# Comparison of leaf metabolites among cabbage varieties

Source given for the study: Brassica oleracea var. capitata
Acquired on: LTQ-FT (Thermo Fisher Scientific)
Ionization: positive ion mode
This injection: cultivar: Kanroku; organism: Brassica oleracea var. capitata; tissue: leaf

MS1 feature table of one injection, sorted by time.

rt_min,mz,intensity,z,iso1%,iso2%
33.28,316.284,5.9e4,-,-,-
33.48,235.180,4.1e5,-,-,-
33.51,376.029,8.5e4,-,-,-
33.58,236.184,9.3e4,-,-,-
33.64,378.039,5.5e4,-,-,-
33.68,316.284,2.0e5,-,-,-
33.74,469.353,6.5e4,-,-,-
33.87,235.180,4.1e5,-,-,-
33.97,266.232,5.2e4,-,-,-
34.01,236.184,9.3e4,-,-,-
34.14,235.180,4.0e5,-,-,-
34.28,469.353,6.7e4,-,-,-
34.48,235.180,4.1e5,-,-,-
34.81,236.184,7.0e4,-,-,-
34.91,235.180,4.2e5,-,-,-
34.91,318.300,2.5e5,1,21,-
34.91,318.297,5.0e4,-,-,-
35.07,469.353,5.9e4,-,-,-
35.14,376.034,1.2e5,-,-,-
35.21,609.256,8.6e4,-,-,-
35.24,235.180,4.4e5,-,-,-
35.24,379.038,9.1e4,-,-,-
35.38,378.040,5.3e4,-,-,-
35.51,540.946,8.2e4,-,-,-
35.54,380.032,1.8e5,1,20,14
35.54,236.184,9.4e4,-,-,-
35.57,469.353,6.5e4,-,-,-
35.71,377.041,1.1e5,-,-,-
35.71,376.043,5.3e4,-,-,-
35.74,609.291,5.1e4,-,-,-
35.77,235.180,4.6e5,-,-,-
35.91,236.184,9.2e4,-,-,-
35.91,469.353,6.1e4,-,-,-
35.98,677.374,9.2e4,1,33,-
35.98,694.400,6.9e4,1,37,-
36.08,235.180,4.3e5,-,-,-
36.14,376.043,5.4e4,-,-,-
36.41,235.180,4.3e5,1,20,-
36.41,404.206,8.5e4,-,-,-
36.41,387.179,8.1e4,-,-,-
36.47,404.206,1.8e5,-,-,-
36.47,504.259,6.4e4,1,38,-
36.47,762.211,5.4e4,1,30,64
36.47,995.454,5.2e4,1,65,-
36.50,266.232,2.3e5,-,-,-
36.50,387.180,1.5e5,-,-,-
36.53,249.206,7.8e4,1,22,-
36.53,266.230,5.0e4,-,-,-
36.61,378.036,3.9e5,-,-,-
36.61,254.084,1.5e5,1,22,-
36.61,476.277,5.2e4,-,-,-
36.64,254.089,1.1e6,1,8,-
36.64,294.112,8.6e4,-,-,-
36.66,253.085,7.4e6,1,17,1
36.66,505.164,1.5e6,1,41,5
36.66,376.038,6.8e5,-,-,-
36.66,378.035,6.2e5,-,-,-
36.69,253.081,1.2e6,1,14,3
36.69,253.089,2.3e5,-,-,-
36.69,505.157,1.2e5,-,-,-
36.69,505.148,1.1e5,1,45,-
36.69,294.112,1.0e5,-,-,-
36.69,861.359,8.1e4,1,57,-
36.72,235.180,4.3e5,-,-,-
36.80,266.232,5.7e4,-,-,-
36.92,266.232,6.3e4,-,-,-
36.95,518.324,1.1e5,1,18,-
36.98,469.353,5.9e4,-,-,-
37.04,380.032,1.8e5,1,19,18
37.07,376.043,5.6e4,-,-,-
37.10,236.184,7.7e4,-,-,-
37.22,1120.729,5.5e4,-,-,-
37.25,235.180,4.4e5,1,22,-
37.31,1119.726,1.4e5,-,-,-
37.31,266.232,5.0e4,-,-,-
37.37,376.043,5.5e4,-,-,-
37.40,235.180,4.7e5,-,-,-
37.40,540.612,1.2e5,-,-,-
37.57,518.324,1.3e5,1,19,-
37.60,379.038,8.6e4,-,-,-
37.67,236.184,1.1e5,-,-,-
37.67,376.043,5.4e4,-,-,-
37.70,378.035,5.8e5,-,-,-
37.87,469.353,5.8e4,-,-,-
38.00,380.032,1.9e5,1,21,-
38.10,380.032,1.8e5,-,-,-
38.13,378.040,5.5e4,-,-,-
38.23,235.180,4.7e5,-,-,-
38.23,810.399,5.6e4,2,103,-
38.26,235.176,7.3e4,-,-,-
38.36,380.032,1.8e5,1,19,12
38.46,379.038,8.6e4,-,-,-
38.76,236.184,1.1e5,-,-,-
38.76,469.353,6.6e4,-,-,-
38.92,380.032,1.8e5,1,20,-
38.95,378.035,6.2e5,-,-,-
38.99,376.043,6.0e4,-,-,-
39.09,236.184,1.0e5,-,-,-
39.22,236.184,1.0e5,-,-,-
39.25,380.032,1.8e5,-,-,-
39.29,520.340,6.6e4,1,30,-
39.35,235.180,5.1e5,1,20,-
39.39,378.035,6.1e5,-,-,-
39.64,380.032,1.7e5,-,-,-
39.67,236.184,1.1e5,-,-,-
39.80,235.180,5.0e5,-,-,-
39.89,380.032,1.7e5,-,-,-
39.92,520.339,8.5e4,1,23,-
39.96,235.180,4.8e5,-,-,-
39.99,377.041,1.2e5,-,-,-
40.02,378.035,6.2e5,1,13,29
40.17,380.032,1.9e5,-,-,-
40.17,236.184,1.1e5,-,-,-
40.45,415.210,1.8e5,1,38,-
40.50,235.180,5.3e5,1,19,-
40.50,432.238,4.5e5,1,21,-
40.50,532.290,1.7e5,1,32,-
40.50,1023.485,7.1e4,1,65,23
40.53,415.211,3.7e5,1,18,-
40.53,790.243,1.1e5,1,45,88
40.53,846.443,1.1e5,1,53,-
40.56,378.035,6.0e5,-,-,-
40.56,236.184,1.1e5,-,-,-
40.58,380.032,1.8e5,-,-,-
40.61,376.043,6.0e4,-,-,-
40.73,378.035,5.9e5,1,16,30
40.73,599.409,7.1e4,1,33,-
40.79,338.342,7.1e4,-,-,-
40.85,778.499,5.2e4,-,-,-
40.94,284.331,1.0e5,-,-,-
41.20,338.341,8.3e4,-,-,-
41.29,454.293,1.0e5,-,-,-
41.35,235.180,5.2e5,1,23,-
41.35,778.539,2.9e5,1,52,-
41.41,379.038,8.9e4,-,-,-
41.41,338.341,8.6e4,-,-,-
41.41,376.042,7.2e4,-,-,-
41.47,380.032,2.0e5,-,-,-
41.50,378.035,6.3e5,-,-,-
41.62,378.035,6.0e5,-,-,-
41.62,380.032,1.9e5,-,-,-
41.80,378.035,6.5e5,-,-,-
41.80,236.184,9.7e4,-,-,-
41.83,496.340,1.2e5,1,25,-
41.92,235.180,5.3e5,-,-,-
41.95,378.035,6.5e5,-,-,-
41.95,377.041,1.2e5,-,-,-
42.01,380.032,1.9e5,-,-,-
42.04,379.038,9.9e4,1,23,40
42.28,235.180,5.1e5,1,19,-
42.32,583.414,7.3e4,1,47,-
42.38,378.035,6.1e5,-,-,-
42.50,380.032,2.0e5,1,19,-
42.63,235.180,5.1e5,-,-,-
42.63,833.518,7.7e4,-,-,-
42.82,378.035,6.2e5,-,-,-
42.85,235.180,5.2e5,1,24,-
42.91,380.032,1.9e5,-,-,-
43.13,540.946,1.0e5,-,-,-
43.20,378.035,6.2e5,-,-,-
43.65,378.035,6.7e5,-,-,-
43.65,380.032,2.1e5,1,18,-
43.65,709.480,1.1e5,-,-,-
43.88,235.180,5.7e5,1,19,-
43.88,377.041,1.2e5,-,-,-
43.88,379.038,9.1e4,1,21,-
44.04,378.035,6.0e5,-,-,-
44.04,540.947,7.9e4,-,-,-
44.17,235.180,5.4e5,1,22,-
44.36,236.184,1.3e5,-,-,-
44.42,236.184,1.1e5,-,-,-
44.46,380.032,2.0e5,-,-,-
44.58,937.590,5.5e4,1,64,-
44.65,378.035,6.7e5,-,-,-
44.65,614.486,9.5e4,1,25,-
44.68,377.041,1.3e5,-,-,-
44.75,235.180,5.7e5,1,21,1
44.75,613.483,3.1e5,-,-,-
44.78,378.035,6.9e5,-,-,-
44.78,380.032,2.1e5,-,-,-
44.78,775.536,9.0e4,-,-,-
44.81,954.616,3.1e5,1,50,-
44.94,236.184,1.2e5,-,-,-
45.10,380.032,1.9e5,-,-,-
45.32,380.032,2.0e5,-,-,-
45.39,378.035,6.9e5,-,-,-
45.39,236.184,1.1e5,-,-,-
45.59,716.567,1.3e5,1,40,-
45.62,757.558,5.1e4,-,-,-
45.75,378.035,6.6e5,-,-,-
45.75,236.184,1.2e5,-,-,-
45.84,756.554,9.7e4,-,-,-
45.97,378.035,7.0e5,-,-,-
45.97,235.180,5.7e5,-,-,-
45.97,377.041,1.3e5,-,-,-
46.23,235.180,5.4e5,-,-,-
46.32,378.035,7.2e5,1,14,31
46.45,380.032,2.1e5,-,-,-
46.61,378.035,6.3e5,1,14,-
46.61,235.180,5.1e5,-,-,-
